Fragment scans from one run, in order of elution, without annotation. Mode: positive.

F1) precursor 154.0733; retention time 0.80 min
87.0262 18
107.0350 11
112.0283 9
118.0922 7
125.0091 7
125.0383 8
134.0582 7
134.9836 7
151.0251 10
154.0734 100

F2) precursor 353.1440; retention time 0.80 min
173.0471 5
191.0585 18
209.0690 22
219.0533 69
220.0578 7
237.0636 100
238.0683 7
307.1424 46
308.1442 7
353.1491 10

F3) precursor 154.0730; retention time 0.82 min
87.0282 6
105.0396 18
106.9961 5
114.0434 14
115.0081 9
117.0224 5
134.0561 7
136.1057 8
151.0254 13
154.0743 100

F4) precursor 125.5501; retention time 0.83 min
97.0062 51
106.9836 100
115.0083 82

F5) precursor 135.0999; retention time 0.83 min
99.0835 16
113.9734 35
117.0916 100
125.0313 23

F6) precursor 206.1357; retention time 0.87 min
76.0658 6
113.0564 4
115.0604 4
147.0158 1
160.0310 1
165.0419 5
170.1176 5
188.0674 4
188.1239 18
206.1355 100

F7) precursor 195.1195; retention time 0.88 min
89.0574 40
97.0289 14
100.0373 26
133.0844 17
139.0334 18
158.9683 48
176.9435 17
179.0667 23
179.0892 31
195.1219 100

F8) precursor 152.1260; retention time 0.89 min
105.0362 9
114.0434 4
117.0910 43
125.0059 4
132.0620 3
134.0626 3
135.1013 100
136.1036 7
152.1275 11

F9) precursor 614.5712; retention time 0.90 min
154.0744 100
309.1202 16
319.8281 16
323.8347 23
391.9419 20
405.9697 19
536.4565 17
547.5284 94
548.0471 19
549.5211 37

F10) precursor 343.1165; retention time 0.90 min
110.0694 37
191.0641 59
209.0266 53
209.0650 32
227.0390 56
229.0346 72
261.0435 30
307.1431 100
308.1417 40
343.1201 81

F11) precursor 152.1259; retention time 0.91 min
114.0432 4
117.0903 40
135.1010 100
152.1277 10

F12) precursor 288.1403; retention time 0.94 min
95.0857 7
154.0732 100
157.0823 14
182.9858 4
197.1299 4
228.1199 10
242.1389 7
243.1346 7
262.0436 4
288.1446 49

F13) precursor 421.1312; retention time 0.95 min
157.0827 16
194.0521 13
209.0706 23
211.0656 56
213.0445 13
241.0317 62
259.0391 18
287.0429 30
305.0506 100
307.1476 28

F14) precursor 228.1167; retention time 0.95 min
95.0842 19
158.1137 6
161.0674 12
162.0650 11
164.0661 8
205.0181 6
228.1195 100

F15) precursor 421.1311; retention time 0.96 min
173.0483 15
191.0577 17
193.0530 24
209.0703 15
211.0636 43
241.0328 30
259.0440 32
287.0402 26
305.0512 100
306.0551 15

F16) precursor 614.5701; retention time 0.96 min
129.0253 12
154.0743 100
171.0373 13
291.0779 15
304.1238 13
503.0667 14
527.0343 15
547.5256 45
548.0152 13
556.5380 24

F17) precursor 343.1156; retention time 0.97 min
148.9984 18
187.0579 16
189.0394 33
191.0562 30
209.0632 21
227.0333 100
229.0381 20
307.1360 77
307.1724 23
343.1157 47

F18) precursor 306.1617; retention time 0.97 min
86.0992 47
148.1110 31
154.0700 41
175.0660 100
176.0722 36
183.1109 42
191.0559 32
219.1418 40
247.0920 35
252.0820 30

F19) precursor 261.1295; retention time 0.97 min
151.0320 8
157.0735 9
179.0992 5
207.0663 6
209.0713 5
218.7639 6
237.0436 5
243.1353 15
259.1223 15
261.1297 100

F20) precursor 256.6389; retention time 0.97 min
114.0539 11
147.0303 12
157.0883 11
173.0444 11
189.0428 11
190.0835 13
191.0572 37
196.1738 11
210.0818 13
239.1498 100

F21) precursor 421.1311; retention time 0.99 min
157.0838 25
191.0598 37
193.0543 28
211.0607 44
241.0353 42
287.0393 76
288.9151 20
305.0535 100
306.0564 36
421.1353 25

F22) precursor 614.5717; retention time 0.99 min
151.0257 22
154.0735 100
307.1457 17
347.2272 19
398.0206 31
422.8174 17
504.9440 18
547.5349 62
548.0347 56
556.5292 22

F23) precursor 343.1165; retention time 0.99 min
157.0805 26
168.1020 21
191.0571 47
209.0245 24
227.0295 23
229.0322 43
245.0380 18
252.1048 23
307.1401 100
308.1669 19

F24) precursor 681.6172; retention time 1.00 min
154.0732 100
173.0488 39
209.0690 24
221.1165 17
307.1460 22
459.3147 17
547.5276 45
548.0294 36
556.5426 37
614.5811 16

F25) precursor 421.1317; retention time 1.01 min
157.0812 31
191.0593 23
193.0527 44
193.0752 15
211.0664 39
241.0308 23
242.0419 18
287.0403 99
305.0522 100
307.1375 23

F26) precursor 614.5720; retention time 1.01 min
154.0750 100
213.0596 26
307.1435 56
385.8729 29
393.1140 28
403.9718 28
454.9419 27
462.4422 29
549.4241 26
556.5321 25

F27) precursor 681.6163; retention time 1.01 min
153.9310 11
154.0745 100
221.1284 12
307.1443 21
308.1546 12
499.9505 10
547.5289 62
548.0298 32
548.5304 12
557.5337 9

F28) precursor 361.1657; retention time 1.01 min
157.0797 51
170.1218 14
226.0645 57
228.1243 16
229.1277 14
230.0992 15
245.0515 14
247.1384 17
289.1557 25
361.1682 100

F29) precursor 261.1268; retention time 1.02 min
132.1109 10
191.0563 23
207.0346 12
207.0536 10
209.0664 8
214.0500 9
219.0566 10
237.0633 23
239.0643 12
261.1286 100

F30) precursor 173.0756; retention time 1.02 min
87.0263 15
105.0400 29
131.9744 8
133.0296 4
133.9758 7
152.0557 13
154.0731 86
173.0786 100

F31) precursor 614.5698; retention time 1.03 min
307.1439 26
308.1502 24
386.9958 39
403.9569 25
440.9872 37
443.1412 39
516.9161 32
547.5327 100
553.4991 38
556.5357 50

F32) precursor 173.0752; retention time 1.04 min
99.0434 8
105.0382 14
114.0411 8
115.0067 7
125.0529 12
132.0032 6
146.0330 6
154.0738 32
154.0947 13
173.0775 100

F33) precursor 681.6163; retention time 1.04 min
115.0088 11
125.0518 11
154.0726 100
191.0606 12
207.0252 10
307.1393 27
307.1767 10
394.9099 11
547.5379 63
614.5652 24

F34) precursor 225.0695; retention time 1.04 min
139.0361 100
148.9902 18
157.0934 22
187.0047 24
205.0455 23
205.9129 15
214.0657 17

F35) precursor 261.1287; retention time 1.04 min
84.0418 7
154.0719 9
159.0878 6
172.0429 9
177.1400 8
208.0636 7
214.9256 7
219.0589 8
237.0611 15
261.1296 100

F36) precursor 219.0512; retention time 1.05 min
116.0505 14
125.0510 27
151.0335 13
154.0734 100
173.0398 12
176.9662 12
189.0472 20
191.0558 10
209.0668 25
219.0502 50

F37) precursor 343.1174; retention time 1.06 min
99.0441 10
105.0327 9
189.0437 12
191.0585 22
206.0883 11
227.0337 44
229.0471 12
268.9784 10
307.1425 100
343.1187 48

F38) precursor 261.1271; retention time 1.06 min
96.0910 8
169.1399 5
194.0951 8
197.1235 5
209.0687 6
219.0526 14
224.1502 8
237.0624 22
238.0646 9
261.1293 100

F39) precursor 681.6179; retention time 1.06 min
112.9907 9
154.0751 100
155.0739 10
191.0603 12
307.1354 32
321.9334 10
526.9796 9
547.5273 47
548.0239 14
548.5316 11

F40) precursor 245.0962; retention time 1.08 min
146.9356 100
215.1465 58

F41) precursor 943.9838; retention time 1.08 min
157.1113 13
406.8896 9
451.4800 16
620.9106 14
629.6714 10
637.9489 17
647.8219 15
763.3715 13
803.7699 10
943.9899 100

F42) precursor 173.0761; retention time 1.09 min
105.0347 21
124.9774 25
154.0844 19
162.0075 17
173.0775 100

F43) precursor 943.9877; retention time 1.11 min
157.0826 11
338.3269 2
418.2456 11
547.9025 5
593.8812 6
676.8527 4
710.8771 6
799.8658 7
929.1685 3
943.9872 100

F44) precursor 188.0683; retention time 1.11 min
118.0650 15
129.9781 15
134.9404 15
144.0790 15
146.0590 43
152.9511 20
162.0183 16
168.0563 24
188.0688 100

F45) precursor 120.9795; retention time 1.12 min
84.9581 73
88.0273 24
102.9731 100
103.9709 17
110.8901 10
120.9783 28

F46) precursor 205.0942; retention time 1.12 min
114.0518 5
144.0828 5
146.0582 11
159.0905 9
162.0752 4
187.0590 4
188.0707 100
189.0765 9
205.0966 26

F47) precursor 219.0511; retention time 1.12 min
115.0027 20
133.0172 12
154.0704 18
167.0269 16
191.0514 16
204.0873 12
207.0566 20
209.0685 56
210.0711 32
219.0510 100

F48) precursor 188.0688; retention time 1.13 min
84.9592 22
115.0740 20
116.9346 19
128.9822 18
143.0760 22
146.0609 45
169.1243 8
173.0432 13
188.0667 100

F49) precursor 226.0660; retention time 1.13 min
157.0823 22
181.0360 21
184.9779 21
197.0722 59
201.0346 19
226.0688 100

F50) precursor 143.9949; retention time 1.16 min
84.9592 100
102.9730 18
106.9550 25
117.0143 19
120.9770 18
125.9699 23
126.9554 19

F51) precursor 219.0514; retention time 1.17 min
151.0221 21
169.8968 18
173.0511 31
189.0492 24
191.0621 51
193.0560 25
204.0849 63
207.0580 46
209.0669 19
219.0530 100

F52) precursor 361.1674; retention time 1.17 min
132.1069 15
157.0824 23
187.0440 13
213.1680 16
224.0755 17
226.0697 39
227.0594 14
288.0097 18
353.1415 12
361.1685 100

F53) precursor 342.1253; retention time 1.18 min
81.0468 38
87.0454 38
103.0740 28
227.0449 42
228.0360 28
246.0489 32
254.8870 43
307.1432 100
327.2018 43
327.2361 34

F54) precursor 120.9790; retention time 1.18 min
84.9588 100
88.0228 23
97.0100 11
102.9661 32
106.8756 14

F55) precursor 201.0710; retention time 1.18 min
141.9587 7
159.9704 10
163.1786 13
165.9744 11
167.0657 9
176.9775 18
182.9715 9
184.9675 7
194.9908 10
201.0733 100

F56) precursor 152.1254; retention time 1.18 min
117.0997 32
125.0012 22
135.1010 100
135.1484 3
136.0723 10
136.1048 27
142.0098 8

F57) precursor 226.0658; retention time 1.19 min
139.0344 67
157.0873 95
184.9717 98
191.0571 100
207.0145 77
207.9758 44

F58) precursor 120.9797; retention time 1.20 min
79.0141 10
84.9607 97
85.0890 6
88.0234 49
102.9694 100

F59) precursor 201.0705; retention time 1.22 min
116.0014 8
160.9684 9
171.0881 11
176.9819 9
179.0268 10
179.1198 18
184.9713 9
188.0322 9
194.9847 11
201.0743 100

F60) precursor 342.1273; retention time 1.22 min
105.0319 45
110.0709 41
151.0276 36
157.0806 43
192.0627 48
206.0928 100
231.0544 32
293.0268 49
296.1274 57
307.1438 51

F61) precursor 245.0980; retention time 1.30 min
87.0268 22
105.0345 16
157.0848 14
185.9520 10
193.0839 18
219.0571 14
226.0798 9
245.1006 100

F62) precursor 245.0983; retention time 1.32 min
137.0938 13
157.0487 8
172.0025 2
174.0879 10
191.0512 8
206.9850 12
227.9370 13
229.1192 11
245.0969 100

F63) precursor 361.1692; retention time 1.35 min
112.0860 55
175.1162 51
188.0910 48
194.0526 54
212.0533 51
218.8885 62
289.1561 100
324.9027 67
327.8718 64
359.1893 57

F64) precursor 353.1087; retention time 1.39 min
193.0362 7
197.0017 11
219.0543 15
220.0575 9
237.0660 6
263.0802 14
281.0953 12
307.1046 100
308.1049 21
353.1079 7

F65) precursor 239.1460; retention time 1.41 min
89.0578 12
133.0850 90
192.0473 7
195.1217 40
220.2098 7
223.1156 8
224.9824 8
232.9902 7
237.0675 8
239.1467 100

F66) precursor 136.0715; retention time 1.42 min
87.0233 22
136.0741 100

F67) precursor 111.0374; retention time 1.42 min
74.9691 13
88.0467 24
88.5232 18
90.5247 37
98.5092 17
99.5321 100
106.8076 10

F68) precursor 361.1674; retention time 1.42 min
115.0828 38
119.0817 34
140.0857 38
142.0677 39
175.1178 57
184.1067 36
236.1029 39
289.1492 100
319.0246 44
324.2258 44

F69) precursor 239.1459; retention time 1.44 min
89.0589 36
107.0676 9
133.0862 32
160.9786 8
177.1126 11
195.1232 10
200.9554 8
228.0716 8
229.0572 8
239.1483 100

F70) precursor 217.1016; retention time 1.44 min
157.0806 11
174.9877 6
198.1148 3
198.9664 7
209.0725 6
217.1039 100

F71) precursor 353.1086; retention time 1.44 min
175.0230 10
207.0635 7
219.0497 12
237.0654 8
263.0803 34
264.0774 6
290.0589 6
307.1053 100
308.0669 6
308.1071 10

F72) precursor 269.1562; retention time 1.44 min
145.0883 33
157.0807 100
158.0815 7
163.1203 23
163.9108 8
224.1077 23
234.9479 23
239.9696 8
252.8330 5
269.1557 84

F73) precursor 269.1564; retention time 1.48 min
89.0563 54
145.0817 40
157.0813 100
177.0450 47
198.9321 40
230.9228 43
250.9304 85
252.9559 73
253.0273 37
265.9273 36

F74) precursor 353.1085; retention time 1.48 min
171.0331 7
193.0430 4
219.0556 11
237.0631 4
263.0809 16
264.0893 4
305.0936 6
307.1062 100
308.1118 19
309.1083 6

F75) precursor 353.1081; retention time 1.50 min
219.0499 6
237.0682 20
237.1045 6
255.0480 7
263.0815 24
274.9771 8
307.1043 100
307.1526 8
308.1105 7
328.1661 9

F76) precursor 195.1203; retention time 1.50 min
89.0564 84
133.0865 58
151.0902 38
158.9750 68
159.9673 30
169.0505 30
176.9781 100
178.1176 30
179.0927 41
195.1199 50

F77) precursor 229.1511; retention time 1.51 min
86.1020 21
95.0850 25
116.0727 100
177.0174 24
183.1101 32
184.1122 23
206.9765 21

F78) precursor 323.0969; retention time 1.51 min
189.0422 14
207.0583 18
231.0490 8
234.9237 7
251.0803 23
268.9560 9
277.0955 100
278.0991 13
295.1056 10
323.0985 18

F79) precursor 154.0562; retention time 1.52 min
87.0246 17
112.0281 15
113.9600 12
125.0009 7
132.0446 25
133.0181 10
154.0562 100

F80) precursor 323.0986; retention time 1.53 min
181.0448 16
189.0412 20
231.8881 16
233.0693 31
251.0830 58
277.0968 100
278.1164 20
279.1051 12
281.9685 16
295.1106 55

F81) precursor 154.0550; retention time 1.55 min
119.0329 12
123.0410 16
125.0011 15
125.9606 10
132.0409 13
133.9797 8
145.0136 14
154.0569 100

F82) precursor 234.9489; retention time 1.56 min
141.0010 62
148.9859 63
151.0284 58
161.0096 66
167.0194 74
198.9343 56
207.0323 46
209.0341 44
218.9617 100
219.0705 44

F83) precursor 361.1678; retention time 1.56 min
104.0745 17
230.1067 17
247.1421 24
284.1124 38
292.0142 18
303.1295 15
331.2231 17
332.2094 18
342.1817 23
361.1688 100

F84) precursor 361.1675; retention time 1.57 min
119.0664 62
175.1155 64
176.1257 54
198.1029 58
230.1136 84
236.8666 59
247.1389 100
289.1475 65
309.9437 57
334.9202 55

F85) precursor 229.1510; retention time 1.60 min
112.1126 17
116.0687 65
149.0635 18
203.0876 13
229.1540 100

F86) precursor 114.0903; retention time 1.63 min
92.5206 26
114.0894 100

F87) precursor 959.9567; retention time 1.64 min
447.4823 100
713.9333 48
721.6392 77
724.6324 55
778.1611 71
825.9608 62
849.6567 43
864.8438 43
877.1678 52
944.7575 43

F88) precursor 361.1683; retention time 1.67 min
128.0817 9
129.0842 8
166.0823 10
178.0652 10
254.1116 8
261.1255 8
289.1513 18
313.2014 8
340.9131 8
361.1691 100

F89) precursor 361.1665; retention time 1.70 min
128.0768 11
166.0865 11
208.1111 10
209.0922 10
212.0921 18
255.1056 11
302.1213 41
320.9040 11
345.1299 19
361.1674 100

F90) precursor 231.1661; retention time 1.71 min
95.0844 48
97.1006 19
116.0686 14
117.0707 19
133.1010 13
172.0837 13
188.9674 19
214.1558 17
231.1701 100

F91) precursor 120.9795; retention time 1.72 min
84.9602 100
88.0215 12
102.0118 9
102.9712 33
103.9720 5
116.9614 10

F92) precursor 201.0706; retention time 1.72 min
156.9637 11
159.9681 12
176.9786 17
181.0524 8
183.0309 9
184.1025 8
184.9668 30
189.0392 11
201.0728 100

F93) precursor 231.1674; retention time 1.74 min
95.0858 33
132.1007 22
140.1067 15
183.0003 13
185.1629 9
191.0577 11
205.0125 9
212.0268 7
231.1677 100

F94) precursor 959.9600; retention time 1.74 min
474.0199 3
534.7791 16
608.7916 9
657.9727 12
770.6962 22
775.3634 8
810.6092 10
958.0007 27
958.0544 14
959.9578 100

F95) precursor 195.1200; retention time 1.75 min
133.0909 18
135.0393 13
151.0985 13
176.9825 100
177.1100 15
177.9794 13
179.0909 18
184.9854 12
189.0392 13
195.1192 59

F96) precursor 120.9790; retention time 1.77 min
84.9598 55
86.9500 5
102.9715 100
120.9817 19

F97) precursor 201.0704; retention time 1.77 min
110.0698 11
140.9577 17
148.9513 24
175.9897 22
176.9784 8
178.9682 9
182.9758 8
184.9657 22
194.9917 32
201.0735 100

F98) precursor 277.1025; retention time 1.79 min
98.0593 12
100.0749 17
113.0346 15
194.9066 24
237.0680 15
240.0910 12
241.1445 11
253.9708 12
267.9434 13
277.1064 100

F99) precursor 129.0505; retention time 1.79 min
88.0106 4
99.0798 35
112.0725 30
129.0511 100

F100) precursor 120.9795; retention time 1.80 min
79.0186 21
84.9581 73
102.9709 48
111.0271 29
120.9798 100

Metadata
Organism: Homo sapiens
Mass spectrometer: maXis
Method: C18 reverse phase, ESI positive, maXis
Extract: ethanol-water 1:1
Material: facial skin swab
Clinical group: healthy
Project: Shiseido skin samples
Keywords: skin, beauty products
MassIVE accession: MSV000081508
